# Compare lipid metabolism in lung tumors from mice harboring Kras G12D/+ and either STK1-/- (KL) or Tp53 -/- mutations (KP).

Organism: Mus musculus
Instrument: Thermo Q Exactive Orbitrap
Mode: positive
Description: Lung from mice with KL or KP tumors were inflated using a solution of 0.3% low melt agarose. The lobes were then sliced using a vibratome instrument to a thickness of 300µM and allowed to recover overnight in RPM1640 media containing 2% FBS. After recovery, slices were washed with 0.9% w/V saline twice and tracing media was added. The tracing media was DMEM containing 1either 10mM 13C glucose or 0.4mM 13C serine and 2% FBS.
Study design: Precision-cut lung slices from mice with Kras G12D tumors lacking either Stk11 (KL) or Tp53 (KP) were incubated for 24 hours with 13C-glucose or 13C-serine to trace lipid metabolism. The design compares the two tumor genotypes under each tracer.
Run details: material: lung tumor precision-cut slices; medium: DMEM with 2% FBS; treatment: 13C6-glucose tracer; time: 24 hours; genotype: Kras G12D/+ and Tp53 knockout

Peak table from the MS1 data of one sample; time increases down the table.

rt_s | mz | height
770 | 1563.222 | 1.1e6
770 | 1511.172 | 9.6e5
770 | 851.675 | 8.9e5
770 | 1508.161 | 8.8e5
771 | 1535.181 | 6.1e6
771 | 1584.233 | 1.9e6
771 | 1532.218 | 9.6e5
771 | 1492.131 | 7.6e6
771 | 801.659 | 5.1e6
771 | 802.663 | 4.8e6
771 | 800.656 | 4.5e6
771 | 734.605 | 4.3e6
771 | 799.653 | 3.7e6
771 | 1566.179 | 1.5e6
771 | 1507.186 | 1.2e6
771 | 1524.135 | 1.1e6
771 | 756.602 | 1.1e6
771 | 1601.226 | 1.1e6
771 | 603.516 | 1.0e6
771 | 1475.124 | 9.6e5
771 | 613.555 | 9.1e5
772 | 605.550 | 7.5e6
772 | 730.575 | 6.2e6
772 | 574.555 | 3.7e6
772 | 780.582 | 2.8e6
772 | 796.642 | 2.7e6
772 | 1631.258 | 1.7e6
772 | 757.605 | 1.1e6
772 | 608.560 | 7.6e5
772 | 1534.178 | 6.1e6
772 | 808.666 | 3.5e6
772 | 758.607 | 2.6e6
772 | 1573.261 | 2.3e6
772 | 1522.179 | 1.5e6
772 | 1596.316 | 8.3e5
772 | 826.572 | 7.9e5
773 | 592.566 | 3.6e6
773 | 1585.195 | 1.8e6
773 | 1565.233 | 1.5e6
773 | 655.566 | 1.2e6
773 | 1626.240 | 2.5e6
773 | 1542.142 | 2.5e6
773 | 818.566 | 1.6e6
773 | 628.602 | 9.6e5
773 | 1604.239 | 9.1e5
774 | 1557.231 | 6.2e6
774 | 708.556 | 1.8e6
774 | 1649.293 | 1.8e6
774 | 809.670 | 1.4e6
774 | 1597.318 | 1.0e6
774 | 808.623 | 8.6e5
774 | 769.622 | 7.4e6
774 | 1607.245 | 2.4e6
774 | 1584.190 | 1.9e6
774 | 825.714 | 1.7e6
774 | 1566.237 | 1.5e6
774 | 820.699 | 9.5e5
774 | 656.569 | 9.0e5
775 | 1622.330 | 8.7e6
775 | 817.687 | 6.9e6
775 | 716.559 | 6.1e6
775 | 819.569 | 1.1e6
776 | 821.701 | 1.7e6
776 | 860.613 | 1.1e6
776 | 829.728 | 8.3e5
776 | 1356.910 | 7.6e5
776 | 1602.232 | 7.6e5
776 | 763.659 | 3.5e6
776 | 946.718 | 3.3e6
776 | 781.593 | 2.7e6
776 | 709.560 | 9.7e5
776 | 1576.273 | 9.4e5
776 | 1626.294 | 7.9e5
777 | 783.601 | 2.1e6
777 | 819.694 | 1.9e6
777 | 889.700 | 1.4e6
777 | 1564.223 | 9.5e5
777 | 849.625 | 9.2e5
777 | 770.559 | 8.8e5
777 | 1136.803 | 9.3e5
777 | 1590.239 | 7.7e5
778 | 694.649 | 8.6e5
778 | 587.535 | 7.8e6
778 | 1339.882 | 4.6e6
778 | 813.609 | 2.2e6
778 | 790.575 | 1.1e6
778 | 954.724 | 1.0e6
779 | 760.621 | 2.6e6
779 | 567.498 | 2.6e6
779 | 855.723 | 1.1e6
779 | 622.540 | 9.5e5
779 | 855.784 | 8.3e5
779 | 972.735 | 8.9e6
779 | 834.712 | 6.1e6
779 | 618.582 | 5.8e6
779 | 828.692 | 5.2e6
779 | 862.632 | 2.8e6
779 | 826.632 | 2.2e6
779 | 666.639 | 2.2e6
779 | 678.603 | 1.6e6
779 | 749.616 | 1.2e6
779 | 640.602 | 1.2e6
779 | 612.592 | 9.3e5
779 | 570.508 | 7.9e5
779 | 841.578 | 7.8e5
780 | 600.571 | 5.3e6
780 | 696.614 | 4.2e6
780 | 589.480 | 1.9e6
780 | 979.852 | 9.0e5
780 | 771.563 | 7.9e5
780 | 626.513 | 2.1e6
780 | 663.496 | 2.0e6
780 | 666.506 | 1.5e6
780 | 520.472 | 1.3e6
780 | 984.774 | 9.2e5
780 | 848.628 | 8.5e5
780 | 512.197 | 8.4e5
781 | 641.514 | 5.1e6
781 | 775.595 | 5.0e6
781 | 644.524 | 4.6e6
781 | 623.503 | 3.1e6
781 | 777.602 | 1.3e6
781 | 826.671 | 9.7e5
782 | 847.625 | 2.2e6
782 | 616.530 | 1.9e6
782 | 851.710 | 1.8e6
782 | 742.574 | 1.5e6
782 | 822.658 | 1.4e6
782 | 809.743 | 1.1e6
782 | 810.638 | 1.0e6
782 | 664.499 | 1.0e6
782 | 872.637 | 4.0e6
782 | 812.617 | 2.6e6
782 | 562.556 | 2.6e6
782 | 776.598 | 2.1e6
782 | 976.806 | 1.4e6
782 | 849.655 | 1.4e6
782 | 785.579 | 1.1e6
782 | 975.743 | 9.5e5
783 | 836.615 | 3.4e6
783 | 580.566 | 2.4e6
783 | 854.719 | 1.7e6
783 | 846.600 | 1.7e6
783 | 914.664 | 1.6e6
783 | 917.675 | 1.2e6
783 | 927.733 | 1.2e6
783 | 804.626 | 7.7e5
783 | 944.710 | 1.5e6
783 | 531.462 | 1.2e6
783 | 852.713 | 1.0e6
783 | 953.828 | 7.9e5
784 | 766.575 | 5.6e6
784 | 928.833 | 5.3e6
784 | 791.563 | 4.5e6
784 | 888.648 | 2.9e6
784 | 848.652 | 2.3e6
784 | 978.849 | 1.4e6
784 | 563.559 | 1.2e6
784 | 792.590 | 1.1e6
784 | 871.625 | 1.0e6
784 | 827.675 | 8.6e5
784 | 828.677 | 8.2e5
784 | 801.646 | 8.2e5
784 | 776.616 | 8.3e6
784 | 779.627 | 4.2e6
784 | 821.654 | 3.0e6
784 | 808.739 | 2.0e6
784 | 875.710 | 1.4e6
784 | 941.699 | 1.2e6
784 | 885.805 | 7.6e5
785 | 758.222 | 6.6e6
785 | 829.679 | 2.1e6
786 | 926.729 | 2.6e6
786 | 840.693 | 1.3e6
786 | 743.578 | 8.7e5
786 | 894.676 | 8.3e5
786 | 878.719 | 1.5e6
787 | 639.496 | 5.8e6
787 | 642.506 | 5.1e6
787 | 782.651 | 4.8e6
787 | 846.621 | 4.3e6
787 | 928.735 | 4.0e6
787 | 780.628 | 2.6e6
787 | 813.547 | 2.4e6
787 | 572.525 | 1.3e6
787 | 592.530 | 8.7e5
787 | 978.751 | 8.0e5
787 | 818.590 | 8.0e5
787 | 934.822 | 7.7e5
788 | 925.726 | 3.9e6
788 | 756.591 | 3.1e6
788 | 799.640 | 2.5e6
788 | 768.589 | 2.2e6
788 | 703.575 | 1.8e6
788 | 540.498 | 1.3e6
788 | 942.703 | 1.0e6
788 | 648.611 | 8.8e5
788 | 648.629 | 8.4e5
788 | 789.548 | 7.9e5
788 | 666.579 | 6.9e6
